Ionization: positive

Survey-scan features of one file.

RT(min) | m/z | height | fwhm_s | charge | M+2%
14.96 | 1015.636 | 7.7e1 | 9 | - | -
14.96 | 354.330 | 5.7e1 | 10 | - | -
14.96 | 1077.473 | 5.1e1 | 3 | - | -
14.97 | 951.562 | 2.0e2 | 9 | 1 | 23
14.97 | 335.257 | 1.2e2 | 8 | - | -
14.97 | 659.233 | 1.1e2 | 5 | - | -
14.97 | 1000.616 | 9.2e1 | 10 | - | -
14.97 | 691.258 | 5.8e1 | 5 | - | -
14.98 | 1263.512 | 1.7e2 | 9 | 1 | 34
14.98 | 690.283 | 1.3e2 | 10 | - | -
14.98 | 990.546 | 8.7e1 | 9 | - | -
14.98 | 681.254 | 7.5e1 | 7 | - | -
14.98 | 737.273 | 6.4e1 | 3 | - | -
14.98 | 571.400 | 5.8e1 | 3 | - | -
14.98 | 1229.529 | 5.1e1 | 4 | - | -
14.99 | 1014.629 | 1.2e2 | 12 | - | -
14.99 | 721.271 | 1.1e2 | 12 | - | -
14.99 | 894.472 | 7.9e1 | 4 | 1 | -
14.99 | 735.252 | 7.3e1 | 9 | - | -
14.99 | 727.176 | 6.1e1 | 3 | - | -
14.99 | 719.257 | 1.5e2 | 11 | 1 | -
14.99 | 717.266 | 9.2e1 | 11 | - | -
14.99 | 893.481 | 8.0e1 | 8 | 2 | -
14.99 | 868.564 | 7.7e1 | 11 | - | -
14.99 | 784.473 | 7.5e1 | 4 | - | -
14.99 | 1289.512 | 6.8e1 | 4 | 1 | 98
14.99 | 884.972 | 6.3e1 | 10 | 1 | -
14.99 | 693.273 | 5.6e1 | 11 | - | -
14.99 | 1272.518 | 5.4e1 | 4 | - | -
14.99 | 693.428 | 4.9e1 | 7 | - | -
15.00 | 708.267 | 1.9e2 | 10 | 1 | 57
15.00 | 1861.790 | 1.3e2 | 8 | 1 | 80
15.00 | 692.268 | 7.6e1 | 8 | - | -
15.00 | 626.450 | 6.9e1 | 4 | - | -
15.00 | 1277.562 | 5.3e1 | 4 | - | -
15.00 | 1274.705 | 5.2e1 | 5 | - | -
15.01 | 701.261 | 1.7e2 | 10 | 1 | -
15.01 | 778.530 | 1.7e2 | 3 | - | -
15.01 | 699.263 | 1.5e2 | 11 | - | -
15.01 | 798.935 | 1.2e2 | 8 | - | -
15.01 | 1273.518 | 1.1e2 | 9 | - | -
15.01 | 1244.028 | 9.9e1 | 6 | - | -
15.01 | 410.195 | 9.4e1 | 6 | - | -
15.01 | 715.257 | 9.2e1 | 9 | 1 | -
15.01 | 1276.529 | 7.9e1 | 6 | - | -
15.01 | 506.192 | 6.6e1 | 3 | - | -
15.01 | 706.277 | 6.2e1 | 3 | - | -
15.01 | 852.554 | 6.0e1 | 8 | - | -
15.02 | 905.491 | 1.5e2 | 9 | 1 | -
15.02 | 1255.507 | 1.3e2 | 9 | 1 | -
15.02 | 1245.776 | 1.2e2 | 5 | - | -
15.02 | 683.267 | 1.2e2 | 8 | - | -
15.02 | 737.289 | 1.1e2 | 8 | - | -
15.02 | 827.546 | 7.3e1 | 7 | - | -
15.02 | 569.418 | 7.0e1 | 14 | - | -
15.02 | 1001.623 | 6.9e1 | 8 | - | -
15.02 | 269.172 | 6.8e1 | 8 | - | -
15.02 | 711.285 | 6.3e1 | 4 | - | -
15.02 | 738.280 | 6.2e1 | 5 | - | -
15.02 | 1575.990 | 5.9e1 | 5 | - | -
15.02 | 1075.478 | 5.0e1 | 4 | - | -
15.03 | 409.194 | 1.7e2 | 10 | 2 | -
15.03 | 726.274 | 1.6e2 | 10 | 1 | 44
15.03 | 487.336 | 1.5e2 | 10 | 1 | -
15.03 | 887.393 | 1.2e2 | 4 | 1 | -
15.03 | 1247.499 | 9.9e1 | 5 | - | -
15.03 | 789.935 | 9.0e1 | 8 | - | -
15.03 | 605.367 | 8.6e1 | 8 | - | -
15.03 | 716.399 | 8.3e1 | 6 | - | -
15.03 | 682.260 | 7.9e1 | 5 | - | -
15.03 | 915.538 | 6.3e1 | 4 | - | -
15.03 | 665.263 | 5.8e1 | 8 | - | -
15.03 | 764.447 | 5.7e1 | 5 | - | -
15.03 | 1274.209 | 5.4e1 | 4 | - | -
15.03 | 627.789 | 5.1e1 | 4 | - | -
15.03 | 717.417 | 4.8e1 | 3 | - | -
15.04 | 820.491 | 1.8e2 | 7 | - | -
15.04 | 543.370 | 1.2e2 | 7 | - | -
15.04 | 858.529 | 1.1e2 | 9 | - | -
15.04 | 675.420 | 6.9e1 | 15 | - | -
15.04 | 1179.173 | 5.7e1 | 6 | - | -
15.04 | 504.365 | 5.7e1 | 3 | - | -
15.04 | 660.257 | 5.6e1 | 6 | - | -
15.04 | 1307.531 | 5.0e1 | 7 | - | -
15.04 | 866.555 | 1.5e2 | 9 | 1 | -
15.04 | 742.280 | 1.1e2 | 7 | - | -
15.04 | 1579.957 | 7.9e1 | 5 | 1 | -
15.04 | 884.481 | 7.0e1 | 9 | - | -
15.04 | 696.300 | 6.2e1 | 6 | - | -
15.04 | 410.695 | 5.1e1 | 7 | - | -
15.04 | 1188.183 | 4.9e1 | 4 | 2 | -
15.04 | 111.519 | 4.8e1 | 22 | - | -
15.05 | 626.067 | 1.9e2 | 10 | 2 | -
15.05 | 673.275 | 1.4e2 | 17 | - | -
15.05 | 308.293 | 1.4e2 | 8 | - | -
15.05 | 686.253 | 1.4e2 | 7 | - | -
15.05 | 349.235 | 8.0e1 | 8 | - | -
15.05 | 1579.940 | 7.9e1 | 6 | 1 | -
15.05 | 702.269 | 7.5e1 | 5 | - | -
15.05 | 698.265 | 5.4e1 | 6 | - | -
15.05 | 674.260 | 4.9e1 | 5 | - | -
15.06 | 738.475 | 9.1e1 | 7 | - | -
15.06 | 413.215 | 7.3e1 | 7 | - | -
15.06 | 676.273 | 5.7e1 | 7 | - | -
15.07 | 627.281 | 1.2e2 | 13 | - | -
15.07 | 461.323 | 8.7e1 | 8 | - | -
15.07 | 668.255 | 8.4e1 | 9 | - | -
15.07 | 626.459 | 8.4e1 | 5 | - | -
15.07 | 1179.669 | 7.6e1 | 7 | 2 | -
15.07 | 1083.790 | 6.5e1 | 5 | 1 | -
15.07 | 722.280 | 5.9e1 | 5 | - | -
15.07 | 418.199 | 5.8e1 | 9 | - | -
15.07 | 723.309 | 5.4e1 | 7 | - | -
15.08 | 651.247 | 1.9e2 | 10 | - | -
15.08 | 705.279 | 1.1e2 | 8 | - | -
15.08 | 602.436 | 8.9e1 | 24 | - | -
15.08 | 777.482 | 8.2e1 | 4 | - | -
15.08 | 667.250 | 7.6e1 | 11 | - | -
15.08 | 720.271 | 6.9e1 | 5 | - | -
15.08 | 712.291 | 6.8e1 | 10 | - | -
15.08 | 555.371 | 6.4e1 | 8 | - | -
15.08 | 1083.773 | 5.9e1 | 3 | - | -
15.08 | 1260.526 | 5.1e1 | 2 | - | -
15.09 | 799.938 | 8.7e1 | 10 | - | -
15.09 | 475.309 | 6.2e1 | 7 | - | -
15.09 | 1180.692 | 5.7e1 | 4 | - | -
15.09 | 566.421 | 5.4e1 | 2 | - | -
15.10 | 1383.759 | 1.2e2 | 5 | 1 | -
15.10 | 790.938 | 1.0e2 | 9 | - | -
15.10 | 602.423 | 8.5e1 | 4 | - | -
15.10 | 865.568 | 5.8e1 | 5 | - | -
15.10 | 715.400 | 2.1e2 | 10 | 1 | -
15.10 | 823.538 | 1.7e2 | 3 | - | -
15.10 | 1009.525 | 1.0e2 | 6 | - | -
15.10 | 626.444 | 7.8e1 | 13 | - | -
15.10 | 893.489 | 7.7e1 | 2 | - | -
15.10 | 737.493 | 5.4e1 | 12 | - | -
15.10 | 995.544 | 4.9e1 | 4 | - | -
15.11 | 990.542 | 1.1e2 | 3 | - | -
15.11 | 877.521 | 1.1e2 | 7 | - | -
15.11 | 894.485 | 8.9e1 | 8 | 2 | -
15.11 | 886.982 | 7.3e1 | 4 | - | -
15.11 | 885.983 | 7.3e1 | 8 | - | -
15.11 | 844.497 | 6.6e1 | 4 | - | -
15.11 | 101.008 | 5.4e1 | 49 | - | -
15.11 | 998.622 | 5.3e1 | 7 | - | -
15.12 | 691.447 | 1.9e2 | 5 | 1 | -
15.12 | 673.426 | 1.7e2 | 14 | - | -
15.12 | 565.420 | 1.4e2 | 8 | - | -
15.12 | 777.467 | 1.1e2 | 4 | - | -
15.12 | 659.240 | 1.0e2 | 6 | - | -
15.12 | 878.537 | 9.9e1 | 16 | - | -
15.12 | 835.466 | 9.9e1 | 8 | - | -
15.12 | 884.473 | 9.7e1 | 10 | - | -
15.12 | 674.438 | 8.9e1 | 5 | - | -
15.12 | 496.240 | 8.2e1 | 6 | 2 | -
15.12 | 717.421 | 8.1e1 | 7 | - | -
15.12 | 985.593 | 6.9e1 | 8 | - | -
15.12 | 677.214 | 6.6e1 | 4 | - | -
15.12 | 870.411 | 6.6e1 | 3 | - | -
15.12 | 101.506 | 5.8e1 | 43 | - | -
15.12 | 634.426 | 5.5e1 | 8 | - | -
15.12 | 960.556 | 5.2e1 | 3 | - | -
15.12 | 856.514 | 4.8e1 | 5 | - | -
15.13 | 709.461 | 2.0e2 | 7 | 1 | -
15.13 | 791.437 | 1.9e2 | 6 | 2 | -
15.13 | 756.520 | 1.7e2 | 7 | - | -
15.13 | 313.269 | 1.1e2 | 9 | - | -
15.13 | 971.600 | 9.1e1 | 8 | - | -
15.13 | 748.473 | 8.9e1 | 4 | - | -
15.13 | 713.360 | 8.4e1 | 4 | - | -
15.13 | 661.409 | 6.9e1 | 9 | - | -
15.13 | 741.423 | 5.8e1 | 4 | - | -
15.13 | 965.497 | 5.8e1 | 4 | - | -
15.14 | 719.404 | 1.7e2 | 3 | - | -
15.14 | 775.417 | 1.6e2 | 5 | - | -
15.14 | 805.486 | 1.4e2 | 10 | - | -
15.14 | 754.468 | 1.4e2 | 8 | - | -
15.14 | 871.397 | 1.0e2 | 6 | - | -
15.14 | 649.401 | 1.0e2 | 8 | - | -
15.14 | 701.423 | 9.3e1 | 6 | - | -
15.14 | 792.945 | 7.1e1 | 4 | - | -
15.14 | 499.330 | 6.4e1 | 3 | - | -
15.14 | 677.424 | 5.7e1 | 5 | - | -
15.14 | 1005.520 | 5.4e1 | 4 | - | -
15.15 | 770.485 | 1.6e2 | 3 | - | -
15.15 | 625.441 | 1.5e2 | 8 | - | -
15.15 | 539.368 | 1.4e2 | 4 | - | -
15.15 | 557.379 | 1.3e2 | 6 | - | -
15.15 | 633.410 | 1.1e2 | 9 | - | -
15.15 | 683.403 | 6.1e1 | 2 | - | -
15.15 | 736.473 | 5.5e1 | 6 | - | -
15.15 | 895.471 | 5.5e1 | 3 | - | -
15.15 | 790.487 | 1.6e2 | 4 | - | -
15.15 | 784.481 | 1.5e2 | 5 | - | -
15.15 | 805.497 | 1.4e2 | 5 | - | -
15.15 | 402.196 | 1.4e2 | 6 | 2 | -
15.15 | 517.353 | 1.2e2 | 12 | - | -
15.15 | 869.410 | 1.2e2 | 3 | - | -
15.15 | 477.315 | 1.0e2 | 7 | - | -
15.15 | 679.365 | 8.9e1 | 4 | - | -
15.15 | 833.477 | 8.3e1 | 5 | - | -
15.15 | 567.405 | 6.5e1 | 6 | - | -
15.15 | 813.957 | 6.1e1 | 3 | - | -
15.15 | 644.451 | 5.9e1 | 4 | - | -
15.16 | 838.547 | 1.6e2 | 7 | - | -
15.16 | 854.547 | 1.3e2 | 9 | - | -
15.16 | 821.455 | 1.2e2 | 5 | - | -
15.16 | 686.282 | 1.1e2 | 7 | - | -
15.16 | 705.394 | 1.1e2 | 5 | - | -
15.16 | 614.447 | 9.7e1 | 4 | - | -
15.16 | 752.479 | 7.5e1 | 5 | - | -
15.16 | 909.472 | 6.1e1 | 6 | - | -
15.16 | 397.164 | 5.5e1 | 8 | - | -
15.16 | 779.406 | 5.3e1 | 3 | - | -
15.16 | 949.499 | 4.8e1 | 6 | - | -
15.17 | 868.563 | 1.6e2 | 9 | - | -
15.17 | 828.518 | 1.5e2 | 10 | - | -
15.17 | 649.414 | 1.1e2 | 3 | - | -
15.17 | 837.467 | 7.9e1 | 6 | - | -
15.17 | 899.478 | 5.9e1 | 9 | - | -
15.17 | 893.527 | 5.1e1 | 4 | - | -
15.17 | 979.552 | 4.9e1 | 3 | - | -
15.17 | 184.983 | 4.8e1 | 9 | - | -
15.18 | 832.488 | 1.3e2 | 7 | - | -
15.18 | 658.290 | 1.2e2 | 5 | - | -
15.18 | 674.427 | 1.0e2 | 5 | - | -
15.18 | 629.466 | 8.2e1 | 5 | - | -
15.18 | 700.441 | 5.5e1 | 4 | - | -
15.19 | 826.540 | 1.6e2 | 5 | - | -
15.19 | 970.589 | 1.5e2 | 5 | - | -
15.19 | 851.507 | 9.9e1 | 4 | - | -
15.19 | 735.288 | 6.5e1 | 5 | - | -
15.19 | 182.961 | 6.0e1 | 12 | - | -
15.20 | 814.495 | 1.6e2 | 9 | - | -
15.20 | 685.273 | 1.3e2 | 7 | - | -
15.20 | 691.279 | 1.2e2 | 8 | - | -
15.20 | 642.294 | 1.0e2 | 5 | - | -
15.20 | 839.561 | 8.1e1 | 2 | - | -
15.20 | 947.493 | 7.4e1 | 3 | 1 | -
15.20 | 138.979 | 7.4e1 | 42 | - | -
15.20 | 701.273 | 7.2e1 | 8 | - | -
15.20 | 705.273 | 7.1e1 | 5 | - | -
15.20 | 504.737 | 6.5e1 | 6 | - | -
15.20 | 674.285 | 6.1e1 | 5 | - | -
15.20 | 618.427 | 5.4e1 | 4 | - | -
15.21 | 691.288 | 1.3e2 | 7 | - | -
15.21 | 638.258 | 9.5e1 | 4 | - | -
15.21 | 533.374 | 7.2e1 | 6 | - | -
15.21 | 505.233 | 6.8e1 | 5 | - | -
15.21 | 504.731 | 6.4e1 | 4 | - | -
15.21 | 605.236 | 1.2e2 | 7 | - | -
15.21 | 115.964 | 1.1e2 | 25 | - | -
15.21 | 719.279 | 6.4e1 | 4 | - | -
15.21 | 265.107 | 5.4e1 | 8 | - | -
15.21 | 952.559 | 5.3e1 | 6 | - | -
15.22 | 703.280 | 1.2e2 | 9 | 1 | -
15.22 | 1209.502 | 8.9e1 | 7 | 1 | 41
15.22 | 700.429 | 8.3e1 | 3 | - | -
15.22 | 571.458 | 8.2e1 | 18 | - | -
15.22 | 856.417 | 5.5e1 | 3 | - | -
15.22 | 702.277 | 5.2e1 | 6 | - | -
15.23 | 272.115 | 6.6e1 | 7 | 2 | -
15.23 | 497.310 | 6.6e1 | 7 | - | -
15.23 | 295.116 | 5.3e1 | 4 | - | -
15.23 | 982.587 | 4.9e1 | 4 | - | -
15.24 | 771.481 | 2.0e2 | 5 | 1 | -
15.24 | 637.252 | 1.7e2 | 5 | - | -
15.24 | 658.279 | 1.3e2 | 3 | - | -
15.24 | 951.556 | 8.7e1 | 8 | - | -
15.24 | 537.402 | 8.3e1 | 8 | - | -
15.24 | 836.478 | 7.0e1 | 5 | - | -
15.24 | 661.399 | 6.6e1 | 5 | - | -
15.24 | 785.937 | 4.9e1 | 4 | - | -
15.25 | 531.364 | 1.6e2 | 7 | - | -
15.25 | 617.419 | 1.5e2 | 9 | - | -
15.25 | 335.254 | 1.2e2 | 11 | - | -
15.25 | 699.409 | 1.2e2 | 13 | - | -
15.25 | 675.269 | 1.0e2 | 8 | 1 | -
15.25 | 649.399 | 9.5e1 | 8 | - | -
15.25 | 628.283 | 7.3e1 | 4 | - | -
15.25 | 884.973 | 6.8e1 | 6 | 1 | -
15.25 | 556.373 | 6.7e1 | 4 | - | -
15.25 | 282.276 | 6.5e1 | 24 | - | -
15.25 | 1179.665 | 5.9e1 | 4 | 2 | -
15.25 | 349.125 | 5.6e1 | 3 | - | -
15.25 | 1170.671 | 5.1e1 | 4 | - | -
15.26 | 626.266 | 1.9e2 | 8 | - | -
15.26 | 715.403 | 1.9e2 | 7 | - | -
15.26 | 725.451 | 1.9e2 | 7 | 1 | -
15.26 | 677.360 | 1.5e2 | 7 | - | -
15.26 | 724.414 | 1.5e2 | 8 | - | -
15.26 | 758.410 | 1.5e2 | 9 | - | -
15.26 | 764.451 | 1.3e2 | 7 | - | -
15.26 | 848.522 | 1.3e2 | 7 | - | -
15.26 | 596.006 | 1.3e2 | 6 | - | -
15.26 | 729.367 | 1.2e2 | 8 | - | -
15.26 | 990.516 | 1.2e2 | 4 | - | -
15.26 | 799.935 | 1.1e2 | 7 | - | -
15.26 | 843.499 | 1.0e2 | 5 | - | -
15.26 | 795.508 | 9.2e1 | 5 | - | -
15.26 | 597.415 | 8.5e1 | 10 | - | -
15.26 | 866.555 | 8.5e1 | 6 | - | -
15.26 | 850.549 | 8.1e1 | 5 | - | -
15.26 | 678.373 | 7.5e1 | 8 | - | -
15.26 | 533.367 | 7.4e1 | 3 | - | -
15.26 | 674.274 | 6.9e1 | 6 | - | -
15.26 | 704.450 | 6.7e1 | 3 | - | -
15.26 | 693.417 | 5.9e1 | 3 | - | -
15.26 | 410.696 | 5.2e1 | 6 | - | -
15.26 | 565.407 | 5.2e1 | 6 | - | -
15.26 | 820.468 | 1.5e2 | 12 | - | -
15.26 | 798.941 | 1.3e2 | 6 | - | -
15.26 | 849.535 | 1.3e2 | 4 | - | -
15.26 | 880.558 | 9.5e1 | 7 | - | -
15.26 | 1213.536 | 9.2e1 | 7 | 1 | -
15.26 | 349.228 | 9.1e1 | 5 | - | -
15.26 | 765.434 | 7.8e1 | 6 | - | -
15.26 | 865.416 | 7.6e1 | 5 | - | -
15.26 | 737.358 | 7.6e1 | 3 | - | -
15.26 | 706.397 | 5.6e1 | 4 | - | -
15.27 | 789.930 | 1.9e2 | 6 | 1 | 25
15.27 | 627.276 | 1.8e2 | 7 | 1 | -
15.27 | 607.271 | 1.6e2 | 7 | - | -
15.27 | 475.301 | 1.6e2 | 8 | - | -
15.27 | 751.381 | 1.5e2 | 8 | - | -
15.27 | 513.354 | 1.5e2 | 7 | 1 | -
15.27 | 798.931 | 1.1e2 | 6 | - | -
15.27 | 867.380 | 1.1e2 | 6 | 1 | 100
15.27 | 886.418 | 9.4e1 | 4 | - | -
15.27 | 660.403 | 9.0e1 | 4 | - | -
15.27 | 543.364 | 8.9e1 | 4 | - | -
15.27 | 633.406 | 6.8e1 | 3 | - | -
15.27 | 618.418 | 6.1e1 | 13 | - | -
15.27 | 532.362 | 6.0e1 | 6 | - | -
15.27 | 672.417 | 5.8e1 | 15 | - | -
15.27 | 483.254 | 5.0e1 | 6 | - | -
15.27 | 493.312 | 4.9e1 | 3 | - | -
15.27 | 591.480 | 4.8e1 | 3 | - | -
15.28 | 609.270 | 1.8e2 | 8 | 1 | -
15.28 | 517.373 | 1.7e2 | 9 | 1 | -
15.28 | 735.396 | 1.7e2 | 8 | - | -
15.28 | 276.265 | 1.6e2 | 8 | 1 | -
15.28 | 513.347 | 1.4e2 | 7 | - | -
15.28 | 812.506 | 1.4e2 | 3 | - | -
15.28 | 608.268 | 1.3e2 | 9 | - | -
15.28 | 887.389 | 1.3e2 | 6 | - | -
15.28 | 410.193 | 1.2e2 | 7 | - | -
15.28 | 777.438 | 9.2e1 | 6 | - | -
15.28 | 766.472 | 8.1e1 | 7 | - | -
15.28 | 691.271 | 7.9e1 | 5 | - | -
15.28 | 647.398 | 7.9e1 | 7 | - | -
15.28 | 685.261 | 7.7e1 | 5 | - | -
15.28 | 596.688 | 7.5e1 | 4 | - | -
15.28 | 1579.950 | 5.6e1 | 6 | 1 | -
15.28 | 535.384 | 4.9e1 | 4 | - | -
15.29 | 752.443 | 2.0e2 | 9 | - | -
15.29 | 764.445 | 1.4e2 | 7 | - | -
15.29 | 643.274 | 1.3e2 | 8 | - | -
15.29 | 595.006 | 1.3e2 | 4 | - | -
15.29 | 769.400 | 1.2e2 | 6 | - | -
15.29 | 593.981 | 9.2e1 | 4 | - | -
15.29 | 809.417 | 9.2e1 | 8 | - | -
15.29 | 690.406 | 8.7e1 | 6 | - | -
15.29 | 700.420 | 7.7e1 | 8 | - | -
15.29 | 573.377 | 7.0e1 | 7 | - | -
15.29 | 418.200 | 5.6e1 | 6 | - | -
15.29 | 321.200 | 5.0e1 | 5 | - | -
15.29 | 619.341 | 4.9e1 | 4 | - | -
15.30 | 730.408 | 1.9e2 | 3 | - | -
15.30 | 659.273 | 1.8e2 | 9 | - | -
15.30 | 646.403 | 1.5e2 | 7 | - | -
15.30 | 719.425 | 1.5e2 | 9 | - | -
15.30 | 711.347 | 1.4e2 | 5 | - | -
15.30 | 849.528 | 1.3e2 | 3 | - | -
15.30 | 695.360 | 1.1e2 | 8 | - | -
15.30 | 520.375 | 1.0e2 | 3 | - | -
15.30 | 847.476 | 9.6e1 | 12 | - | -
15.30 | 785.948 | 6.7e1 | 6 | - | -
15.31 | 640.265 | 1.1e2 | 9 | - | -
15.31 | 660.415 | 9.5e1 | 9 | - | -
15.31 | 461.315 | 5.8e1 | 6 | - | -
15.31 | 535.393 | 5.5e1 | 3 | - | -
15.31 | 709.468 | 5.4e1 | 6 | - | -
15.31 | 707.427 | 5.3e1 | 7 | - | -
15.32 | 719.417 | 1.7e2 | 9 | 1 | -
15.32 | 643.446 | 6.2e1 | 2 | - | -
15.32 | 1022.550 | 5.6e1 | 7 | - | -
15.32 | 674.424 | 5.4e1 | 5 | - | -
15.32 | 545.389 | 5.1e1 | 6 | - | -
15.32 | 657.255 | 2.0e2 | 5 | 1 | -
15.32 | 788.489 | 9.1e1 | 4 | - | -
15.33 | 611.282 | 1.6e2 | 7 | 1 | -
15.33 | 679.371 | 6.4e1 | 8 | - | -
15.33 | 805.940 | 6.4e1 | 8 | - | -
15.33 | 758.564 | 6.4e1 | 13 | - | -
15.33 | 644.273 | 5.9e1 | 3 | - | -
15.33 | 144.980 | 5.0e1 | 6 | - | -
15.33 | 757.549 | 4.9e1 | 6 | - | -
15.34 | 793.491 | 2.0e2 | 6 | - | -
